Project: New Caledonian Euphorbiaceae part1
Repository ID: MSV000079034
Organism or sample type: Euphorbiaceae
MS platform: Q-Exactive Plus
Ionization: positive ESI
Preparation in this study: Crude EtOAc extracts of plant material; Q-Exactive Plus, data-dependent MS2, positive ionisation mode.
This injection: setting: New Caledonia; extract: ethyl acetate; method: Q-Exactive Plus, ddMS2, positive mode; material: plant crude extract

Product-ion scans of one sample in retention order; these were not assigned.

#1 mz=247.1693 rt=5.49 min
| m/z | rel. int. |
|---|---|
| 95.086 | 190 |
| 105.070 | 161 |
| 107.086 | 217 |
| 119.086 | 339 |
| 133.101 | 513 |
| 145.101 | 271 |
| 159.117 | 396 |
| 173.133 | 198 |
| 177.091 | 461 |
| 201.164 | 999 |

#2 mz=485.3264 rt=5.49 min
| m/z | rel. int. |
|---|---|
| 95.086 | 536 |
| 119.086 | 640 |
| 121.102 | 603 |
| 175.149 | 999 |
| 189.164 | 722 |
| 191.143 | 493 |
| 203.143 | 530 |
| 421.311 | 613 |
| 467.318 | 758 |
| 485.329 | 500 |

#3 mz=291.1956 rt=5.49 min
| m/z | rel. int. |
|---|---|
| 81.034 | 132 |
| 81.070 | 146 |
| 107.050 | 107 |
| 119.086 | 114 |
| 123.044 | 194 |
| 139.039 | 346 |
| 147.044 | 105 |
| 149.096 | 104 |
| 193.122 | 133 |
| 291.196 | 999 |

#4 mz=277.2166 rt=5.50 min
| m/z | rel. int. |
|---|---|
| 67.055 | 330 |
| 79.055 | 392 |
| 81.070 | 612 |
| 93.070 | 894 |
| 95.086 | 606 |
| 107.086 | 793 |
| 121.101 | 745 |
| 135.117 | 819 |
| 149.132 | 999 |
| 277.216 | 409 |

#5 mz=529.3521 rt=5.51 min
| m/z | rel. int. |
|---|---|
| 119.086 | 510 |
| 135.117 | 494 |
| 175.148 | 816 |
| 187.148 | 454 |
| 189.164 | 686 |
| 215.143 | 414 |
| 217.159 | 346 |
| 465.336 | 618 |
| 483.347 | 570 |
| 511.342 | 999 |

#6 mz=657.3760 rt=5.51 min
| m/z | rel. int. |
|---|---|
| 59.052 | 12 |
| 158.910 | 13 |
| 175.094 | 13 |
| 187.037 | 155 |
| 449.339 | 98 |
| 493.266 | 15 |
| 493.329 | 106 |
| 613.385 | 244 |
| 614.390 | 29 |
| 657.375 | 999 |

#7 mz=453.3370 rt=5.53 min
| m/z | rel. int. |
|---|---|
| 95.086 | 868 |
| 107.086 | 730 |
| 109.101 | 587 |
| 119.086 | 830 |
| 121.101 | 654 |
| 133.101 | 625 |
| 159.117 | 575 |
| 187.148 | 761 |
| 189.164 | 796 |
| 201.164 | 999 |

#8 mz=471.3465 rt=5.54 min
| m/z | rel. int. |
|---|---|
| 95.086 | 522 |
| 107.086 | 475 |
| 119.086 | 559 |
| 121.102 | 441 |
| 133.101 | 415 |
| 175.148 | 551 |
| 187.148 | 583 |
| 189.164 | 793 |
| 201.164 | 999 |
| 205.159 | 514 |

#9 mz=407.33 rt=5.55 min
| m/z | rel. int. |
|---|---|
| 95.086 | 565 |
| 107.086 | 435 |
| 119.086 | 454 |
| 121.101 | 513 |
| 145.101 | 443 |
| 175.148 | 417 |
| 177.164 | 476 |
| 187.148 | 999 |
| 201.164 | 672 |
| 205.159 | 454 |

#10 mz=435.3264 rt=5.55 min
| m/z | rel. int. |
|---|---|
| 95.086 | 430 |
| 107.086 | 363 |
| 119.086 | 394 |
| 133.101 | 350 |
| 145.101 | 426 |
| 159.117 | 428 |
| 175.148 | 547 |
| 187.148 | 392 |
| 189.164 | 509 |
| 201.164 | 999 |

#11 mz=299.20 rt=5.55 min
| m/z | rel. int. |
|---|---|
| 63.931 | 223 |
| 173.096 | 564 |
| 185.096 | 198 |
| 187.112 | 495 |
| 199.112 | 343 |
| 201.128 | 197 |
| 211.112 | 544 |
| 213.127 | 999 |
| 225.127 | 245 |
| 281.190 | 200 |

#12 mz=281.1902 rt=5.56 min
| m/z | rel. int. |
|---|---|
| 95.086 | 462 |
| 109.101 | 420 |
| 173.096 | 456 |
| 185.096 | 211 |
| 187.112 | 389 |
| 197.096 | 304 |
| 211.112 | 999 |
| 225.127 | 676 |
| 239.143 | 308 |
| 281.190 | 643 |

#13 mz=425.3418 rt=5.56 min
| m/z | rel. int. |
|---|---|
| 95.086 | 999 |
| 107.086 | 757 |
| 109.102 | 717 |
| 119.086 | 637 |
| 121.101 | 733 |
| 161.132 | 629 |
| 175.149 | 637 |
| 187.148 | 898 |
| 189.164 | 627 |
| 201.164 | 797 |

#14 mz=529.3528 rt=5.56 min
| m/z | rel. int. |
|---|---|
| 119.086 | 557 |
| 121.102 | 430 |
| 135.117 | 423 |
| 175.148 | 970 |
| 187.148 | 451 |
| 189.164 | 999 |
| 217.159 | 438 |
| 483.349 | 425 |
| 511.342 | 382 |
| 529.352 | 538 |

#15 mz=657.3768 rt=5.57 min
| m/z | rel. int. |
|---|---|
| 187.037 | 143 |
| 449.344 | 20 |
| 459.152 | 18 |
| 493.330 | 192 |
| 494.339 | 21 |
| 613.384 | 29 |
| 657.377 | 999 |

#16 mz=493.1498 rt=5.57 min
| m/z | rel. int. |
|---|---|
| 194.094 | 247 |
| 271.060 | 999 |
| 272.063 | 99 |
| 299.056 | 90 |
| 300.063 | 217 |
| 301.071 | 277 |
| 325.071 | 724 |
| 326.075 | 81 |
| 435.109 | 96 |
| 493.150 | 966 |

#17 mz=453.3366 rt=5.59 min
| m/z | rel. int. |
|---|---|
| 95.086 | 536 |
| 107.086 | 383 |
| 119.086 | 497 |
| 121.101 | 421 |
| 133.101 | 428 |
| 175.148 | 386 |
| 187.148 | 613 |
| 189.164 | 530 |
| 201.164 | 999 |
| 205.159 | 462 |

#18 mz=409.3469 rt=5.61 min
| m/z | rel. int. |
|---|---|
| 81.070 | 430 |
| 95.086 | 999 |
| 107.086 | 603 |
| 109.101 | 536 |
| 121.101 | 615 |
| 135.117 | 416 |
| 149.133 | 570 |
| 177.164 | 532 |
| 187.148 | 428 |
| 203.180 | 631 |

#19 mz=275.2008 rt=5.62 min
| m/z | rel. int. |
|---|---|
| 67.055 | 416 |
| 81.070 | 463 |
| 105.070 | 491 |
| 107.049 | 551 |
| 107.086 | 386 |
| 119.086 | 519 |
| 133.101 | 532 |
| 147.117 | 434 |
| 163.112 | 499 |
| 275.201 | 999 |

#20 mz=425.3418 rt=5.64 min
| m/z | rel. int. |
|---|---|
| 81.070 | 505 |
| 95.086 | 657 |
| 107.086 | 301 |
| 109.101 | 999 |
| 119.086 | 308 |
| 121.101 | 438 |
| 123.117 | 794 |
| 135.117 | 420 |
| 175.148 | 283 |
| 189.164 | 373 |

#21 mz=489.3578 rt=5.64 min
| m/z | rel. int. |
|---|---|
| 119.086 | 164 |
| 121.102 | 161 |
| 187.148 | 260 |
| 201.164 | 421 |
| 203.179 | 153 |
| 205.159 | 420 |
| 347.258 | 193 |
| 373.273 | 164 |
| 443.353 | 999 |
| 444.355 | 236 |

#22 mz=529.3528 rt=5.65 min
| m/z | rel. int. |
|---|---|
| 63.938 | 647 |
| 95.086 | 696 |
| 119.086 | 542 |
| 133.101 | 638 |
| 173.132 | 613 |
| 175.148 | 790 |
| 187.148 | 556 |
| 189.164 | 999 |
| 215.143 | 544 |
| 451.320 | 633 |

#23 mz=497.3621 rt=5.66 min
| m/z | rel. int. |
|---|---|
| 95.086 | 673 |
| 107.086 | 445 |
| 109.102 | 533 |
| 119.086 | 434 |
| 121.101 | 422 |
| 135.117 | 435 |
| 187.148 | 483 |
| 191.179 | 570 |
| 201.164 | 899 |
| 497.364 | 999 |

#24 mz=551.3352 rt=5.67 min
| m/z | rel. int. |
|---|---|
| 83.011 | 38 |
| 107.086 | 10 |
| 119.086 | 9 |
| 189.165 | 9 |
| 451.319 | 14 |
| 469.333 | 21 |
| 473.304 | 27 |
| 491.314 | 647 |
| 492.316 | 89 |
| 551.335 | 999 |

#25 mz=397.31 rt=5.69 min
| m/z | rel. int. |
|---|---|
| 95.086 | 356 |
| 107.086 | 204 |
| 109.101 | 254 |
| 121.101 | 318 |
| 133.101 | 250 |
| 135.117 | 280 |
| 147.117 | 741 |
| 161.132 | 999 |
| 191.179 | 250 |
| 247.133 | 230 |

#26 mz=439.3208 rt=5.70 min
| m/z | rel. int. |
|---|---|
| 81.070 | 327 |
| 95.086 | 999 |
| 107.086 | 744 |
| 109.102 | 651 |
| 119.086 | 391 |
| 121.101 | 699 |
| 133.102 | 363 |
| 135.117 | 378 |
| 189.164 | 524 |
| 203.180 | 321 |

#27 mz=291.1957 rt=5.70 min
| m/z | rel. int. |
|---|---|
| 79.055 | 37 |
| 81.070 | 52 |
| 97.065 | 53 |
| 107.049 | 35 |
| 119.086 | 36 |
| 147.081 | 66 |
| 161.096 | 47 |
| 249.148 | 180 |
| 273.185 | 118 |
| 291.195 | 999 |

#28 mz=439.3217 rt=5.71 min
| m/z | rel. int. |
|---|---|
| 81.070 | 384 |
| 95.086 | 999 |
| 107.086 | 630 |
| 109.102 | 593 |
| 121.102 | 586 |
| 133.101 | 460 |
| 135.117 | 378 |
| 147.117 | 451 |
| 189.164 | 545 |
| 203.180 | 393 |

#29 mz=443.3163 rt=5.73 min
| m/z | rel. int. |
|---|---|
| 69.071 | 144 |
| 81.070 | 692 |
| 95.086 | 999 |
| 107.086 | 149 |
| 109.102 | 462 |
| 121.102 | 152 |
| 123.117 | 423 |
| 135.117 | 161 |
| 137.133 | 930 |
| 217.122 | 170 |

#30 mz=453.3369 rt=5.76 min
| m/z | rel. int. |
|---|---|
| 81.070 | 424 |
| 95.086 | 712 |
| 107.086 | 445 |
| 109.102 | 471 |
| 121.101 | 446 |
| 175.148 | 593 |
| 189.164 | 454 |
| 217.159 | 534 |
| 407.333 | 646 |
| 453.339 | 999 |

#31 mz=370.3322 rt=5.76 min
| m/z | rel. int. |
|---|---|
| 60.045 | 999 |
| 67.055 | 82 |
| 69.071 | 61 |
| 81.070 | 125 |
| 83.086 | 62 |
| 95.086 | 133 |
| 109.102 | 61 |
| 116.107 | 524 |
| 280.264 | 176 |
| 298.274 | 67 |

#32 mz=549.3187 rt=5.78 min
| m/z | rel. int. |
|---|---|
| 489.298 | 999 |
| 490.301 | 143 |
| 545.315 | 16 |
| 549.319 | 159 |

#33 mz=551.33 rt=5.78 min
| m/z | rel. int. |
|---|---|
| 473.306 | 34 |
| 489.301 | 13 |
| 490.301 | 326 |
| 491.313 | 999 |
| 492.316 | 126 |
| 527.305 | 11 |
| 545.318 | 24 |
| 546.318 | 11 |
| 551.335 | 372 |

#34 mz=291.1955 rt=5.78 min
| m/z | rel. int. |
|---|---|
| 55.019 | 44 |
| 81.071 | 29 |
| 97.065 | 57 |
| 107.050 | 28 |
| 139.039 | 27 |
| 147.080 | 42 |
| 175.111 | 27 |
| 249.148 | 135 |
| 273.185 | 133 |
| 291.195 | 999 |

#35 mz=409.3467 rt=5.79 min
| m/z | rel. int. |
|---|---|
| 95.086 | 685 |
| 107.086 | 508 |
| 109.101 | 368 |
| 121.101 | 481 |
| 149.132 | 577 |
| 163.148 | 380 |
| 175.148 | 348 |
| 177.164 | 718 |
| 203.179 | 999 |
| 205.159 | 556 |

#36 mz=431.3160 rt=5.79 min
| m/z | rel. int. |
|---|---|
| 93.070 | 525 |
| 95.086 | 809 |
| 107.086 | 774 |
| 109.101 | 491 |
| 119.086 | 566 |
| 121.101 | 982 |
| 133.101 | 549 |
| 135.117 | 999 |
| 147.117 | 756 |
| 177.127 | 548 |

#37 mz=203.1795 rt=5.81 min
| m/z | rel. int. |
|---|---|
| 95.086 | 322 |
| 105.070 | 371 |
| 107.086 | 208 |
| 109.101 | 291 |
| 119.086 | 357 |
| 121.101 | 142 |
| 133.101 | 999 |
| 147.117 | 525 |
| 161.133 | 243 |
| 203.179 | 749 |

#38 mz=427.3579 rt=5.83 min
| m/z | rel. int. |
|---|---|
| 95.086 | 999 |
| 107.086 | 530 |
| 109.102 | 565 |
| 121.102 | 578 |
| 147.117 | 489 |
| 149.132 | 482 |
| 163.148 | 530 |
| 175.148 | 557 |
| 189.164 | 559 |
| 203.179 | 813 |

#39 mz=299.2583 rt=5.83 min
| m/z | rel. int. |
|---|---|
| 55.055 | 471 |
| 57.071 | 295 |
| 69.071 | 999 |
| 81.070 | 722 |
| 83.086 | 978 |
| 95.086 | 765 |
| 97.102 | 639 |
| 109.102 | 406 |
| 121.101 | 360 |
| 135.117 | 306 |

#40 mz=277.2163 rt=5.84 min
| m/z | rel. int. |
|---|---|
| 67.055 | 408 |
| 71.086 | 289 |
| 79.055 | 462 |
| 81.070 | 527 |
| 93.070 | 999 |
| 95.086 | 411 |
| 107.086 | 741 |
| 121.101 | 563 |
| 135.117 | 688 |
| 277.216 | 429 |

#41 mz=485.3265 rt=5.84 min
| m/z | rel. int. |
|---|---|
| 95.086 | 128 |
| 107.086 | 91 |
| 175.148 | 151 |
| 187.149 | 97 |
| 381.242 | 113 |
| 421.311 | 132 |
| 449.306 | 94 |
| 467.316 | 999 |
| 468.318 | 192 |
| 485.325 | 169 |

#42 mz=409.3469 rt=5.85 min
| m/z | rel. int. |
|---|---|
| 95.086 | 733 |
| 107.086 | 539 |
| 109.102 | 377 |
| 121.101 | 458 |
| 149.132 | 591 |
| 163.148 | 372 |
| 175.148 | 381 |
| 177.164 | 728 |
| 203.180 | 999 |
| 205.159 | 635 |

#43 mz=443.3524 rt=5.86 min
| m/z | rel. int. |
|---|---|
| 95.086 | 178 |
| 135.117 | 107 |
| 175.148 | 117 |
| 177.164 | 115 |
| 189.164 | 154 |
| 217.159 | 105 |
| 231.175 | 143 |
| 235.169 | 113 |
| 425.341 | 399 |
| 443.352 | 999 |

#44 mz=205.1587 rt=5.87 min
| m/z | rel. int. |
|---|---|
| 95.086 | 389 |
| 107.086 | 832 |
| 119.086 | 421 |
| 121.101 | 768 |
| 133.101 | 376 |
| 145.101 | 765 |
| 163.112 | 931 |
| 175.148 | 999 |
| 187.148 | 609 |
| 205.159 | 585 |

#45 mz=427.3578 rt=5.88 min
| m/z | rel. int. |
|---|---|
| 95.086 | 999 |
| 107.086 | 633 |
| 109.102 | 735 |
| 121.101 | 649 |
| 135.117 | 429 |
| 147.117 | 457 |
| 161.133 | 541 |
| 163.148 | 393 |
| 175.148 | 650 |
| 203.179 | 495 |

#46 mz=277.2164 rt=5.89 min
| m/z | rel. int. |
|---|---|
| 67.055 | 242 |
| 69.070 | 217 |
| 79.055 | 450 |
| 81.070 | 380 |
| 93.070 | 999 |
| 95.086 | 245 |
| 107.086 | 540 |
| 121.101 | 302 |
| 135.117 | 332 |
| 149.132 | 197 |

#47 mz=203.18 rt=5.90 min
| m/z | rel. int. |
|---|---|
| 95.086 | 437 |
| 105.070 | 308 |
| 107.086 | 256 |
| 109.101 | 311 |
| 119.086 | 575 |
| 121.101 | 176 |
| 133.101 | 897 |
| 147.117 | 610 |
| 161.133 | 298 |
| 203.180 | 999 |

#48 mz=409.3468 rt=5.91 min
| m/z | rel. int. |
|---|---|
| 95.086 | 760 |
| 107.086 | 999 |
| 109.102 | 484 |
| 121.102 | 478 |
| 149.133 | 298 |
| 175.148 | 339 |
| 177.164 | 790 |
| 187.148 | 275 |
| 203.180 | 293 |
| 205.159 | 759 |

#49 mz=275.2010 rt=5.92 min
| m/z | rel. int. |
|---|---|
| 67.055 | 459 |
| 81.070 | 526 |
| 93.070 | 456 |
| 107.050 | 870 |
| 107.086 | 450 |
| 131.086 | 463 |
| 133.101 | 392 |
| 159.117 | 449 |
| 163.112 | 854 |
| 275.201 | 999 |

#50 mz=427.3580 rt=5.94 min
| m/z | rel. int. |
|---|---|
| 95.086 | 425 |
| 107.086 | 323 |
| 135.117 | 333 |
| 163.148 | 308 |
| 189.164 | 511 |
| 203.179 | 288 |
| 205.159 | 661 |
| 207.174 | 473 |
| 331.263 | 411 |
| 427.357 | 999 |

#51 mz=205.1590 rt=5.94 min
| m/z | rel. int. |
|---|---|
| 107.086 | 821 |
| 121.101 | 897 |
| 131.086 | 475 |
| 133.101 | 572 |
| 145.101 | 652 |
| 159.117 | 525 |
| 163.112 | 999 |
| 175.148 | 805 |
| 187.148 | 595 |
| 205.159 | 669 |

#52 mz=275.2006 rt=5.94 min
| m/z | rel. int. |
|---|---|
| 67.055 | 589 |
| 79.055 | 428 |
| 81.070 | 626 |
| 93.070 | 531 |
| 105.070 | 414 |
| 107.049 | 999 |
| 107.086 | 489 |
| 131.086 | 480 |
| 163.112 | 809 |
| 275.201 | 770 |

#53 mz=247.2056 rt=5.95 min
| m/z | rel. int. |
|---|---|
| 81.070 | 275 |
| 93.070 | 293 |
| 95.050 | 324 |
| 117.070 | 259 |
| 131.086 | 610 |
| 133.101 | 764 |
| 159.117 | 595 |
| 177.128 | 292 |
| 229.195 | 254 |
| 247.206 | 999 |

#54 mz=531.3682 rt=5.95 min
| m/z | rel. int. |
|---|---|
| 95.086 | 196 |
| 109.101 | 153 |
| 119.086 | 265 |
| 121.101 | 156 |
| 135.117 | 213 |
| 147.117 | 174 |
| 175.148 | 193 |
| 189.164 | 723 |
| 203.143 | 999 |
| 467.353 | 425 |

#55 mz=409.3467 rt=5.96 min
| m/z | rel. int. |
|---|---|
| 95.086 | 951 |
| 107.086 | 999 |
| 109.101 | 576 |
| 121.101 | 521 |
| 149.132 | 346 |
| 175.148 | 378 |
| 177.164 | 845 |
| 187.148 | 338 |
| 203.179 | 409 |
| 205.159 | 877 |

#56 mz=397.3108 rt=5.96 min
| m/z | rel. int. |
|---|---|
| 81.070 | 305 |
| 95.086 | 483 |
| 109.101 | 404 |
| 121.101 | 437 |
| 123.117 | 272 |
| 133.101 | 307 |
| 135.117 | 354 |
| 147.117 | 999 |
| 161.132 | 933 |
| 203.180 | 332 |

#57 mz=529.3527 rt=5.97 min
| m/z | rel. int. |
|---|---|
| 95.086 | 621 |
| 119.086 | 413 |
| 135.117 | 421 |
| 163.148 | 407 |
| 175.148 | 999 |
| 187.149 | 412 |
| 189.163 | 616 |
| 203.143 | 416 |
| 439.322 | 514 |
| 451.321 | 795 |

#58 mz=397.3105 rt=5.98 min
| m/z | rel. int. |
|---|---|
| 81.070 | 225 |
| 95.086 | 401 |
| 109.101 | 280 |
| 121.101 | 342 |
| 133.101 | 271 |
| 135.117 | 274 |
| 137.132 | 218 |
| 147.117 | 787 |
| 161.132 | 999 |
| 191.179 | 229 |

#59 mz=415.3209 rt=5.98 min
| m/z | rel. int. |
|---|---|
| 95.086 | 598 |
| 119.086 | 382 |
| 121.101 | 452 |
| 135.117 | 537 |
| 147.117 | 939 |
| 149.132 | 494 |
| 161.132 | 999 |
| 163.148 | 390 |
| 189.164 | 378 |
| 203.180 | 377 |

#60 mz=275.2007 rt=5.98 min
| m/z | rel. int. |
|---|---|
| 67.055 | 456 |
| 79.055 | 395 |
| 81.070 | 519 |
| 107.049 | 838 |
| 107.086 | 421 |
| 119.086 | 390 |
| 133.101 | 437 |
| 159.117 | 423 |
| 163.112 | 791 |
| 275.201 | 999 |

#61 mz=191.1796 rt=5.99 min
| m/z | rel. int. |
|---|---|
| 69.071 | 264 |
| 83.086 | 179 |
| 93.070 | 200 |
| 95.086 | 704 |
| 107.086 | 425 |
| 109.101 | 372 |
| 121.101 | 758 |
| 135.117 | 676 |
| 149.133 | 180 |
| 191.180 | 999 |

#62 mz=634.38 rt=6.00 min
| m/z | rel. int. |
|---|---|
| 95.086 | 58 |
| 119.049 | 73 |
| 119.086 | 49 |
| 121.101 | 50 |
| 147.044 | 999 |
| 148.047 | 114 |
| 163.039 | 265 |
| 165.055 | 124 |
| 187.148 | 52 |
| 201.164 | 54 |

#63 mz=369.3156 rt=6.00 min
| m/z | rel. int. |
|---|---|
| 81.070 | 586 |
| 95.086 | 562 |
| 107.086 | 724 |
| 109.101 | 469 |
| 121.101 | 502 |
| 135.117 | 983 |
| 147.117 | 643 |
| 149.132 | 886 |
| 161.132 | 903 |
| 163.148 | 999 |

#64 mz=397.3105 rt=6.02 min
| m/z | rel. int. |
|---|---|
| 81.070 | 262 |
| 95.086 | 402 |
| 109.101 | 261 |
| 121.101 | 288 |
| 133.101 | 248 |
| 135.117 | 252 |
| 137.132 | 241 |
| 147.117 | 614 |
| 161.132 | 999 |
| 191.179 | 255 |

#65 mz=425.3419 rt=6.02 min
| m/z | rel. int. |
|---|---|
| 81.070 | 529 |
| 95.086 | 999 |
| 107.086 | 606 |
| 109.101 | 718 |
| 121.101 | 702 |
| 133.101 | 500 |
| 135.117 | 545 |
| 147.117 | 550 |
| 149.133 | 447 |
| 161.132 | 681 |

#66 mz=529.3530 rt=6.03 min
| m/z | rel. int. |
|---|---|
| 63.934 | 838 |
| 95.086 | 999 |
| 105.070 | 559 |
| 119.086 | 599 |
| 121.101 | 465 |
| 175.148 | 981 |
| 187.148 | 743 |
| 189.164 | 672 |
| 439.321 | 493 |
| 451.322 | 905 |

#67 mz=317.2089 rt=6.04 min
| m/z | rel. int. |
|---|---|
| 60.045 | 63 |
| 81.070 | 74 |
| 95.086 | 67 |
| 107.086 | 86 |
| 109.101 | 70 |
| 143.015 | 63 |
| 194.973 | 103 |
| 208.990 | 136 |
| 219.991 | 63 |
| 317.209 | 999 |

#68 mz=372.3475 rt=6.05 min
| m/z | rel. int. |
|---|---|
| 57.071 | 62 |
| 60.045 | 864 |
| 81.070 | 47 |
| 83.086 | 57 |
| 95.086 | 83 |
| 116.107 | 382 |
| 270.279 | 67 |
| 282.279 | 242 |
| 283.263 | 999 |
| 300.290 | 111 |

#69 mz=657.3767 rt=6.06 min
| m/z | rel. int. |
|---|---|
| 74.966 | 23 |
| 78.002 | 22 |
| 95.086 | 24 |
| 132.980 | 20 |
| 201.017 | 25 |
| 203.032 | 999 |
| 657.376 | 716 |

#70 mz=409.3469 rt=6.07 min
| m/z | rel. int. |
|---|---|
| 81.070 | 472 |
| 95.086 | 999 |
| 107.086 | 712 |
| 109.101 | 602 |
| 121.101 | 589 |
| 149.132 | 614 |
| 163.148 | 467 |
| 177.164 | 613 |
| 189.164 | 751 |
| 203.179 | 701 |

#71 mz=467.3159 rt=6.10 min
| m/z | rel. int. |
|---|---|
| 95.086 | 352 |
| 133.101 | 352 |
| 159.117 | 420 |
| 173.132 | 399 |
| 175.148 | 414 |
| 187.148 | 420 |
| 189.164 | 403 |
| 213.127 | 460 |
| 403.300 | 341 |
| 467.315 | 999 |

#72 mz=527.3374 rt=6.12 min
| m/z | rel. int. |
|---|---|
| 63.980 | 241 |
| 95.086 | 195 |
| 133.101 | 153 |
| 175.148 | 243 |
| 187.148 | 247 |
| 231.138 | 156 |
| 421.310 | 239 |
| 449.305 | 161 |
| 467.315 | 999 |
| 468.319 | 216 |

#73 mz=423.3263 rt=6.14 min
| m/z | rel. int. |
|---|---|
| 95.086 | 672 |
| 107.086 | 434 |
| 109.102 | 467 |
| 119.086 | 471 |
| 121.101 | 526 |
| 135.117 | 462 |
| 147.117 | 525 |
| 187.148 | 410 |
| 189.164 | 719 |
| 423.330 | 999 |

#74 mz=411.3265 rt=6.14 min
| m/z | rel. int. |
|---|---|
| 83.086 | 645 |
| 95.086 | 637 |
| 107.086 | 591 |
| 109.101 | 387 |
| 119.086 | 575 |
| 121.101 | 736 |
| 133.101 | 374 |
| 175.148 | 485 |
| 177.164 | 452 |
| 189.164 | 999 |

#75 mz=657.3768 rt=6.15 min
| m/z | rel. int. |
|---|---|
| 201.016 | 52 |
| 203.032 | 999 |
| 204.035 | 38 |
| 456.528 | 11 |
| 477.334 | 84 |
| 657.376 | 389 |

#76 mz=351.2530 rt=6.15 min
| m/z | rel. int. |
|---|---|
| 55.019 | 461 |
| 67.055 | 326 |
| 81.070 | 485 |
| 93.070 | 293 |
| 95.086 | 409 |
| 97.065 | 999 |
| 119.086 | 288 |
| 147.117 | 447 |
| 249.221 | 286 |
| 277.216 | 551 |

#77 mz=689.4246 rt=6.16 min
| m/z | rel. int. |
|---|---|
| 64.003 | 135 |
| 64.007 | 88 |
| 81.027 | 15 |
| 81.071 | 18 |
| 114.091 | 18 |
| 163.040 | 18 |
| 189.164 | 16 |
| 495.366 | 999 |
| 496.369 | 118 |
| 689.423 | 877 |

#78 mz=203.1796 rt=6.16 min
| m/z | rel. int. |
|---|---|
| 95.086 | 463 |
| 105.070 | 423 |
| 107.086 | 219 |
| 109.102 | 287 |
| 119.086 | 441 |
| 121.101 | 184 |
| 133.101 | 614 |
| 147.117 | 762 |
| 161.133 | 357 |
| 203.180 | 999 |

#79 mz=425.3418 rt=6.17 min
| m/z | rel. int. |
|---|---|
| 81.070 | 511 |
| 95.086 | 999 |
| 107.086 | 502 |
| 109.102 | 634 |
| 121.101 | 604 |
| 135.117 | 532 |
| 189.164 | 416 |
| 203.180 | 405 |
| 217.159 | 439 |
| 425.343 | 900 |

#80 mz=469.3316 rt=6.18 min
| m/z | rel. int. |
|---|---|
| 95.086 | 951 |
| 119.086 | 410 |
| 121.101 | 405 |
| 175.148 | 432 |
| 189.164 | 982 |
| 217.159 | 474 |
| 233.154 | 686 |
| 423.326 | 869 |
| 424.330 | 550 |
| 469.331 | 999 |

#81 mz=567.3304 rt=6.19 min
| m/z | rel. int. |
|---|---|
| 215.140 | 34 |
| 243.136 | 449 |
| 244.139 | 28 |
| 267.174 | 15 |
| 287.126 | 75 |
| 288.133 | 999 |
| 289.137 | 75 |
| 567.330 | 209 |

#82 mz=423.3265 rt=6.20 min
| m/z | rel. int. |
|---|---|
| 81.070 | 521 |
| 95.086 | 999 |
| 107.086 | 578 |
| 109.101 | 713 |
| 119.086 | 614 |
| 121.101 | 669 |
| 135.117 | 526 |
| 161.133 | 519 |
| 187.148 | 760 |
| 189.164 | 579 |

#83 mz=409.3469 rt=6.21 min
| m/z | rel. int. |
|---|---|
| 81.070 | 469 |
| 95.086 | 999 |
| 107.086 | 610 |
| 109.102 | 653 |
| 121.101 | 647 |
| 149.133 | 615 |
| 163.148 | 493 |
| 177.164 | 620 |
| 189.164 | 959 |
| 203.179 | 702 |

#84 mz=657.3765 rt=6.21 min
| m/z | rel. int. |
|---|---|
| 64.001 | 400 |
| 70.031 | 28 |
| 99.899 | 26 |
| 203.032 | 809 |
| 427.859 | 33 |
| 563.261 | 27 |
| 581.528 | 37 |
| 613.387 | 354 |
| 614.390 | 36 |
| 657.378 | 999 |

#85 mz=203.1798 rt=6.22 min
| m/z | rel. int. |
|---|---|
| 95.086 | 369 |
| 105.070 | 379 |
| 107.086 | 248 |
| 109.102 | 318 |
| 119.086 | 419 |
| 121.102 | 162 |
| 133.101 | 694 |
| 147.117 | 677 |
| 161.133 | 334 |
| 203.180 | 999 |

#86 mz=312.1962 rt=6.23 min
| m/z | rel. int. |
|---|---|
| 69.071 | 94 |
| 81.070 | 114 |
| 95.086 | 103 |
| 176.071 | 588 |
| 188.071 | 431 |
| 202.087 | 999 |
| 230.118 | 129 |
| 244.134 | 259 |
| 256.133 | 238 |
| 312.196 | 436 |

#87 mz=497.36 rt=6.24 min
| m/z | rel. int. |
|---|---|
| 64.017 | 461 |
| 95.086 | 528 |
| 107.086 | 470 |
| 119.086 | 552 |
| 121.101 | 429 |
| 133.101 | 431 |
| 135.117 | 412 |
| 189.164 | 424 |
| 191.179 | 667 |
| 201.164 | 999 |

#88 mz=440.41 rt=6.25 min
| m/z | rel. int. |
|---|---|
| 62.061 | 352 |
| 81.070 | 203 |
| 95.086 | 359 |
| 102.092 | 285 |
| 107.086 | 161 |
| 109.101 | 195 |
| 121.101 | 161 |
| 123.117 | 175 |
| 283.263 | 868 |
| 340.321 | 999 |

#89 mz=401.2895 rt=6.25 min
| m/z | rel. int. |
|---|---|
| 57.071 | 999 |
| 71.086 | 961 |
| 81.070 | 440 |
| 83.086 | 371 |
| 85.102 | 618 |
| 95.086 | 827 |
| 97.029 | 912 |
| 97.102 | 219 |
| 109.101 | 426 |
| 283.263 | 277 |

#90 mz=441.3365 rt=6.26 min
| m/z | rel. int. |
|---|---|
| 62.061 | 240 |
| 81.070 | 243 |
| 95.086 | 999 |
| 102.092 | 255 |
| 109.102 | 255 |
| 283.263 | 553 |
| 340.321 | 525 |
| 405.315 | 232 |
| 423.326 | 667 |
| 441.336 | 488 |

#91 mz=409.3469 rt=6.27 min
| m/z | rel. int. |
|---|---|
| 81.070 | 406 |
| 95.086 | 999 |
| 107.086 | 588 |
| 109.101 | 516 |
| 119.086 | 348 |
| 121.101 | 599 |
| 149.133 | 396 |
| 175.148 | 356 |
| 177.164 | 410 |
| 189.164 | 472 |

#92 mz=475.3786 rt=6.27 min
| m/z | rel. int. |
|---|---|
| 81.071 | 590 |
| 95.086 | 893 |
| 107.086 | 719 |
| 109.102 | 991 |
| 121.102 | 662 |
| 133.101 | 586 |
| 135.117 | 999 |
| 147.117 | 616 |
| 149.133 | 554 |
| 161.133 | 683 |

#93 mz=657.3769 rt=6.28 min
| m/z | rel. int. |
|---|---|
| 127.832 | 19 |
| 151.039 | 40 |
| 203.032 | 513 |
| 303.087 | 28 |
| 305.842 | 20 |
| 370.206 | 19 |
| 477.332 | 129 |
| 615.256 | 21 |
| 657.376 | 999 |

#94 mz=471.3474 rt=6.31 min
| m/z | rel. int. |
|---|---|
| 95.086 | 999 |
| 109.102 | 611 |
| 121.102 | 577 |
| 135.117 | 583 |
| 175.148 | 697 |
| 187.148 | 635 |
| 189.164 | 989 |
| 203.180 | 763 |
| 205.159 | 586 |
| 425.342 | 975 |

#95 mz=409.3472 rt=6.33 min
| m/z | rel. int. |
|---|---|
| 81.070 | 394 |
| 95.086 | 999 |
| 105.070 | 445 |
| 107.086 | 839 |
| 109.102 | 605 |
| 121.101 | 475 |
| 135.117 | 383 |
| 147.117 | 470 |
| 149.133 | 469 |
| 187.148 | 395 |

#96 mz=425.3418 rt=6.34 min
| m/z | rel. int. |
|---|---|
| 81.070 | 578 |
| 95.086 | 999 |
| 107.086 | 685 |
| 109.102 | 679 |
| 119.086 | 572 |
| 121.101 | 718 |
| 135.117 | 563 |
| 175.148 | 610 |
| 205.159 | 627 |
| 425.342 | 788 |

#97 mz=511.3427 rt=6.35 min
| m/z | rel. int. |
|---|---|
| 95.086 | 565 |
| 119.086 | 739 |
| 135.117 | 795 |
| 175.148 | 965 |
| 187.148 | 542 |
| 189.164 | 817 |
| 215.143 | 911 |
| 269.190 | 534 |
| 465.338 | 999 |
| 511.343 | 885 |

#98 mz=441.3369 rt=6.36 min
| m/z | rel. int. |
|---|---|
| 81.070 | 646 |
| 95.086 | 999 |
| 109.101 | 496 |
| 121.101 | 368 |
| 123.117 | 433 |
| 133.101 | 294 |
| 135.117 | 306 |
| 137.133 | 907 |
| 187.148 | 324 |
| 191.179 | 274 |

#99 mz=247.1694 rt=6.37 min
| m/z | rel. int. |
|---|---|
| 95.086 | 178 |
| 107.086 | 239 |
| 119.086 | 386 |
| 131.086 | 152 |
| 133.101 | 591 |
| 145.101 | 314 |
| 159.117 | 384 |
| 173.133 | 181 |
| 177.091 | 482 |
| 201.164 | 999 |

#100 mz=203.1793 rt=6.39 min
| m/z | rel. int. |
|---|---|
| 95.086 | 353 |
| 105.070 | 306 |
| 107.086 | 148 |
| 109.101 | 265 |
| 119.086 | 607 |
| 121.101 | 157 |
| 133.101 | 818 |
| 147.117 | 999 |
| 161.132 | 506 |
| 203.179 | 980 |
